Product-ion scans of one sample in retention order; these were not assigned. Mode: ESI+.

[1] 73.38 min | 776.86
strong (>30%): 776.8552
weak (<5%): 97.1006 111.1161 184.0725 286.2735 300.3252 464.5170 520.5806 534.5994 646.7207 758.8438 759.8467

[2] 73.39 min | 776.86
strong (>30%): 758.9144 759.8614
medium (5-30%): 520.6630 757.9086
weak (<5%): 300.3423 650.8084 741.9174

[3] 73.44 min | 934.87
strong (>30%): 578.5583 579.5472 605.5851 606.5737 607.5647 633.6328 634.6227 635.6082 660.6454 661.6360 689.6797 917.8977
medium (5-30%): 577.5547 604.6490 632.6378 659.6481 688.6832 917.0867

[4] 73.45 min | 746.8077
strong (>30%): 728.8375 729.8730
medium (5-30%): 184.1603 284.2958 340.3801 477.5193 605.6662 648.8951 710.8633 711.9233 716.0052 716.9774
weak (<5%): 312.3454 326.3743 338.4019 478.4740 686.8646 688.9152

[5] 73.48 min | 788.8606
strong (>30%): 690.8173 753.8972 770.9318 771.8889
medium (5-30%): 183.9789 193.2273 532.6592 603.7719 704.9180 730.9446 731.9047 732.8685 745.9542 746.8666 752.9186 754.9220 756.9464 769.9745

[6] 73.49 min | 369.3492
strong (>30%): 369.3501
medium (5-30%): 109.1005 135.1163 147.1162 161.1317 175.1473 215.1785 243.2096 259.2409
weak (<5%): 95.0848 123.1162 149.1317 163.1475 189.1631 203.1789 233.2255 257.2253 287.2719

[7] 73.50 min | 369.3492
strong (>30%): 135.1052 147.1796 161.1377 189.1504 203.1602 215.1707 233.2254 243.1940 257.2299 259.2653 273.2454 287.2574
medium (5-30%): 149.0993 217.1434 219.2478 229.1863 247.2279 313.3470

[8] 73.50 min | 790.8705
strong (>30%): 790.8713
medium (5-30%): 534.5959 535.5989
weak (<5%): 296.3305 506.5645 520.5801 536.6035 538.5905 562.6270 772.8622 773.8658 774.8704

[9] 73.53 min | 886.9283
strong (>30%): 868.9026 869.9089
medium (5-30%): 830.9626 850.9036 851.9209
weak (<5%): 833.7791 854.9798

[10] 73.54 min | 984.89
strong (>30%): 685.6666 968.0006
medium (5-30%): 577.5977 601.5310 603.6179 605.6032 629.6049 633.6335 657.6326 659.6327 661.6609 683.6766 687.6981 711.6837 713.7086 715.7475 949.9564 967.3195

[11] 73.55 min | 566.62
strong (>30%): 282.3145 566.6207
medium (5-30%): 272.2940 436.4860 478.5332
weak (<5%): 244.2626 286.3092 300.3249 352.3925 394.4396

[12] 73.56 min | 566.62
strong (>30%): 282.3470
medium (5-30%): 272.3356 286.2797 300.3562 352.4373
weak (<5%): 520.6730 548.6329

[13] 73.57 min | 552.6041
strong (>30%): 552.6060
medium (5-30%): 296.3302 300.3250 310.3458 464.5174
weak (<5%): 272.2939 282.3145 314.3410 338.3770 340.3921 352.3925 356.3877 394.4391 422.4691 534.5954

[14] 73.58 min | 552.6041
strong (>30%): 300.3725 310.3854
medium (5-30%): 272.3401 282.3546 314.3899 338.4159 534.6617 535.6801
weak (<5%): 352.4230 380.4626

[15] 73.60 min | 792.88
strong (>30%): 534.9971 535.9778 774.2307
medium (5-30%): 773.6282
weak (<5%): 563.9233

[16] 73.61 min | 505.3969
strong (>30%): 487.5014
medium (5-30%): 109.1151 137.1049 151.1504 169.1427 294.3016 337.3895 351.1548 403.3506 431.3612 446.8291 449.3542 469.4425 478.4337 486.7148 488.4351 496.9677 499.5496

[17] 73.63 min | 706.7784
strong (>30%): 689.7435 706.7761
medium (5-30%): 356.3436 552.5799 618.6500 660.7435 688.7067
weak (<5%): 184.1075 338.3535 352.4331 357.3568 619.7167 636.7388 671.7312

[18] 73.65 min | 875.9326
strong (>30%): 577.4760 603.5803 841.9379 858.9230 859.8988
medium (5-30%): 575.6114 579.6325 605.7196 823.9136 841.2032
weak (<5%): 549.5450 551.5573 552.6660 803.0615 816.0016 820.9393 842.9753 844.9807

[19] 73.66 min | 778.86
strong (>30%): 761.8436
medium (5-30%): 356.3513 371.3470 372.4234 760.9493
weak (<5%): 370.3722 743.6683 759.7717

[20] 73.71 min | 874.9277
strong (>30%): 839.9594
medium (5-30%): 821.9843 857.0922 858.0110
weak (<5%): 575.6747 801.0018

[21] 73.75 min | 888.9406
strong (>30%): 853.9418 870.8864 871.9189
medium (5-30%): 592.6367 604.6765 828.9303 835.9734 852.9304 856.9416
weak (<5%): 283.3401 311.2496 548.7140 564.5338 589.5284 622.7449 832.9431 842.9301 855.0924

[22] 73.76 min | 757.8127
strong (>30%): 739.8894
medium (5-30%): 463.5447 516.5977 517.6097 519.6226 547.6579 561.6925 575.7117 589.6923 603.7313 617.7322 631.7291 645.8078 659.8535 673.8105 687.8514 701.9165 730.9500

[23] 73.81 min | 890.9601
strong (>30%): 856.0578 872.9882 873.9273
medium (5-30%): 591.5994 815.9431 838.0331 855.4141 872.0114
weak (<5%): 566.6705 590.6444 594.7327 617.4875 622.6426 815.0106 835.8301 858.9266

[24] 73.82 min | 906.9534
strong (>30%): 605.6284 607.6303 889.0988
medium (5-30%): 551.6993 577.6639 579.6324 606.6737 633.6620 635.7036 819.0039 824.0977 836.0862 842.0052 854.0479 856.0074 872.0624 888.1135 890.0111

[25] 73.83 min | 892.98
strong (>30%): 875.0168
medium (5-30%): 837.8041 856.9838 857.9803 874.0704 875.9584

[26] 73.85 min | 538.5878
strong (>30%): 356.3990 384.4431
medium (5-30%): 300.3151 338.3985 426.4723
weak (<5%): 342.3695 468.4833

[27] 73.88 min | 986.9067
strong (>30%): 603.6120 631.6421 659.6785 687.7156 969.9413
medium (5-30%): 715.7271
weak (<5%): 685.7011 713.7175

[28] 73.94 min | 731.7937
strong (>30%): 392.4506 393.4379
medium (5-30%): 364.3837 435.4977 477.5278 687.7891 701.8537 713.7663
weak (<5%): 365.4172 434.5060 476.5428 699.8440 702.8214 703.8591

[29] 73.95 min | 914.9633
strong (>30%): 897.0347
medium (5-30%): 630.7224 879.0798 880.1159 883.0154 898.0394
weak (<5%): 855.0425 857.1471 858.9702

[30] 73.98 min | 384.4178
strong (>30%): 366.4252 367.4431

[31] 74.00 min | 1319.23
strong (>30%): 694.7028 708.6028 736.6841 1301.3613
medium (5-30%): 653.4755 666.6624 680.6924 692.6992 695.6014 709.6647 710.7205 1283.3339 1300.4872
weak (<5%): 714.8032 734.4896 735.8310 1259.2438 1273.2542

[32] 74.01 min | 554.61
strong (>30%): 358.3818
weak (<5%): 283.3309 535.6630

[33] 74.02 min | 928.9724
strong (>30%): 912.0255 912.9713
medium (5-30%): 894.0369 895.0255 911.1080
weak (<5%): 869.9583 873.9525 884.0757 896.0209 897.9833

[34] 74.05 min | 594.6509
strong (>30%): 272.3226
medium (5-30%): 300.3522 338.4186 340.4150 356.4266
weak (<5%): 282.3459 352.4323 538.6046

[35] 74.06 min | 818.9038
strong (>30%): 818.9031
medium (5-30%): 562.6268
weak (<5%): 296.3304 506.5644 507.5674 534.5957 535.5988 548.6106 563.6302 566.6208 590.6580 591.6621 800.8941 801.8975 802.8967

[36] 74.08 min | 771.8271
strong (>30%): 753.8488
medium (5-30%): 463.4560 474.5407 503.5315 519.5584 547.5882 561.5968 589.7416 603.7053 617.6238 631.7277 645.7313 659.7584 673.7511 687.8742 701.8505 715.7726 744.9471

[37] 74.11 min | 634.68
strong (>30%): 328.3920 356.4352 616.8030 617.6128

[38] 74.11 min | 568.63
strong (>30%): 329.3593 356.3878 357.3904 358.3935 568.6326
medium (5-30%): 188.2007 282.3137 283.3185 328.3560 330.3629 338.3759 339.3805 340.3828 367.4117 368.4117 409.4567 410.4613 480.5392

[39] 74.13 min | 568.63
strong (>30%): 328.4000 329.4004 330.4038 357.3913 358.4084
medium (5-30%): 356.4092 413.4691 414.4499
weak (<5%): 339.3564 371.4140 409.4833 521.6819

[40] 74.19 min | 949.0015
strong (>30%): 647.5846 649.6557 675.6324 677.6851
medium (5-30%): 549.4666 551.5887 563.5178 565.4293 577.6147 591.4609 661.6555 663.7043 689.6449 703.6843 896.0842 913.9521 931.0458 931.9751

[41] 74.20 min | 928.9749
strong (>30%): 911.0775 911.9871
medium (5-30%): 872.9344 893.0680 894.0949 910.2780
weak (<5%): 869.0509 896.8331

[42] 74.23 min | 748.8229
strong (>30%): 731.8275
medium (5-30%): 552.5444 618.7145 702.9305 730.8476
weak (<5%): 594.7490 660.8141

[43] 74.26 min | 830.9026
strong (>30%): 732.8047 795.9066 812.8865 813.8974
medium (5-30%): 184.0609 193.0930 494.5746 550.6924 562.5839 578.6483 592.6272 746.8779 772.8952 774.8429 788.9608 794.9579 796.8777 798.8503

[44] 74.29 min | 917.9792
strong (>30%): 884.0446 902.0299
medium (5-30%): 594.7103 650.7921 866.0040 883.1782 901.0883
weak (<5%): 595.7884 619.7336 645.6989 651.8311 900.2161

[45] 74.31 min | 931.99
strong (>30%): 897.0406 914.1483 915.0450
medium (5-30%): 217.1133 604.7064 631.7186 632.7631 871.0986 876.0571 879.1143 896.0328 913.3235
weak (<5%): 591.6517 606.7598 634.0351 660.6729 898.0220 900.0219

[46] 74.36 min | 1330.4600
strong (>30%): 665.1613 665.8221 666.6158

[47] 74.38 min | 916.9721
strong (>30%): 881.9432
medium (5-30%): 863.9537 899.0137 899.9503
weak (<5%): 842.9663

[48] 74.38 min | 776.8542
strong (>30%): 300.3250 776.8558
medium (5-30%): 272.2939 296.3300 758.8458
weak (<5%): 216.2312 254.2827 268.2988 282.3146 301.3284 328.3568 338.3763 356.3872

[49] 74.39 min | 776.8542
strong (>30%): 300.3466 759.0427 759.9083
medium (5-30%): 272.2741 296.3434 356.4079 758.3152
weak (<5%): 282.3521 730.8810

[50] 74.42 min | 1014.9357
strong (>30%): 659.6707 687.7258 715.7533
medium (5-30%): 603.6172 631.6432 998.0397
weak (<5%): 997.3337

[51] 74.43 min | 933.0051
strong (>30%): 899.0254 916.0923 917.0767
medium (5-30%): 634.6600 881.0671 915.0884
weak (<5%): 578.7475 605.7283 606.6804 858.2661 859.1452 878.0463

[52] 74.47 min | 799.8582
strong (>30%): 781.9028
medium (5-30%): 463.4706 517.5477 519.6000 531.6561 547.5857 558.5814 559.7349 561.6146 589.7123 603.7498 631.7157 645.7056 687.7825 715.8718 729.9460 770.9535 773.0070

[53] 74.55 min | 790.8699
strong (>30%): 592.6960 605.6184 773.0864 773.8802
medium (5-30%): 300.3368 356.2954 744.8292 771.8862
weak (<5%): 338.3004 426.4939 534.7589 730.8345 755.9039

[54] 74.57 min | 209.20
strong (>30%): 149.0476 167.0298 191.0353
medium (5-30%): 182.1751
weak (<5%): 181.2020

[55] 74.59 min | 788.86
strong (>30%): 770.8527 771.8962
medium (5-30%): 184.0124 464.5416 476.4022 477.5355 518.8447 519.6328 520.6818 603.6398 744.9957 752.9371 753.7991 754.9373 757.9353 758.9458 759.9041 761.0003

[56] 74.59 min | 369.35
strong (>30%): 369.3505
medium (5-30%): 135.1164 147.1163 161.1318 175.1472 243.2095
weak (<5%): 95.0849 109.1006 123.1164 149.1317 189.1630 203.1786 215.1790 229.1940 233.2256 257.2256 259.2412 287.2722

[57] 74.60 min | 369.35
strong (>30%): 135.0838 147.1749 149.1073 161.1414 175.1573 189.1486 203.1580 215.1791 229.2614 233.2195 243.2814 247.2444 257.2444 259.2539 273.3440 287.2710
medium (5-30%): 217.1393 313.2709

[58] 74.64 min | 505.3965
strong (>30%): 104.8590 109.1006 159.0152 246.0879 279.9919 403.3216 430.9620 498.6080

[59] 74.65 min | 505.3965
strong (>30%): 487.5845 488.3413
medium (5-30%): 123.1316 151.1208 263.8795 283.1478 333.4110 379.3807 393.3581 421.3713 445.3846 447.4717 448.3883 449.3783 460.2218 473.1694 484.0283 489.5490

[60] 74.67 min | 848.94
strong (>30%): 592.1144 830.3467
medium (5-30%): 535.7947 591.0886

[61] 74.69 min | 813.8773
strong (>30%): 795.8933
medium (5-30%): 477.5143 519.5310 531.5537 544.6314 547.5707 559.6044 561.5656 589.6743 603.7458 617.7465 645.7135 673.8171 687.7490 715.6960 729.7926 757.8221 786.9134

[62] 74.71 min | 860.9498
strong (>30%): 843.1805 843.9833
medium (5-30%): 370.3434 842.1451

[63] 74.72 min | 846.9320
strong (>30%): 846.9340
medium (5-30%): 590.6582
weak (<5%): 534.5960 535.5991 562.6268 591.6622 594.6530 828.9251 829.9274 830.9323

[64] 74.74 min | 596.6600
strong (>30%): 356.5018 357.4542 358.4295

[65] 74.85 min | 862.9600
strong (>30%): 845.1593 845.9612
medium (5-30%): 356.3610 844.1136
weak (<5%): 372.3665

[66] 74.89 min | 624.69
strong (>30%): 301.3281 338.3766 339.3802 340.3838
medium (5-30%): 300.3251 302.3315 329.3599 493.5503 494.5543 535.5996 536.6007
weak (<5%): 409.4572 451.5072 452.5091

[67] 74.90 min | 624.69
strong (>30%): 300.3618 301.3227 302.3055
medium (5-30%): 338.3773 339.3807
weak (<5%): 340.3899 536.6216

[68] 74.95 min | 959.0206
strong (>30%): 924.0201
medium (5-30%): 905.9874 941.0439 942.0290

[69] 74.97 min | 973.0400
strong (>30%): 938.1149 955.1658 956.2042
medium (5-30%): 648.8061 650.8354 660.8044 664.9427 676.8629 704.8629 860.1152 913.1280 917.1600 920.1642 937.0810 939.1746 941.0049 945.2969
weak (<5%): 927.2703

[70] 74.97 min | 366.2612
strong (>30%): 197.0585 321.2970 366.2649
medium (5-30%): 127.1633 145.0927 197.8162 362.3965

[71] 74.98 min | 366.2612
strong (>30%): 309.1111 311.2346 340.1102 348.3703 349.3552
medium (5-30%): 109.1430 123.1278 128.1153 137.1690 159.0855 255.2567 268.3325 279.1455 281.2637 291.0932 307.3365 331.3446 339.1939

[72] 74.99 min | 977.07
strong (>30%): 865.7578 921.8143 959.0017
medium (5-30%): 162.0180 223.2032 223.2121 246.1837 256.1308 297.1421 512.6152 545.4046 575.7978 670.2715

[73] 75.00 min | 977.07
strong (>30%): 959.0616
medium (5-30%): 921.9205 941.2336 942.1326 960.0530

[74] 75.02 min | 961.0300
strong (>30%): 925.9820 943.8719
medium (5-30%): 907.9980

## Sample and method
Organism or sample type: Homo sapiens
Mass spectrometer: LTQ Orbitrap Velos
Study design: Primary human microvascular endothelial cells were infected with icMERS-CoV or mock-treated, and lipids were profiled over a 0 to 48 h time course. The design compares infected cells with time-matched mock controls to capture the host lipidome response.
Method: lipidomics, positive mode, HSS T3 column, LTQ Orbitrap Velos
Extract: MPLEx chloroform phase (lipids)
Treatment: mock infection
Time: 48 h
Material: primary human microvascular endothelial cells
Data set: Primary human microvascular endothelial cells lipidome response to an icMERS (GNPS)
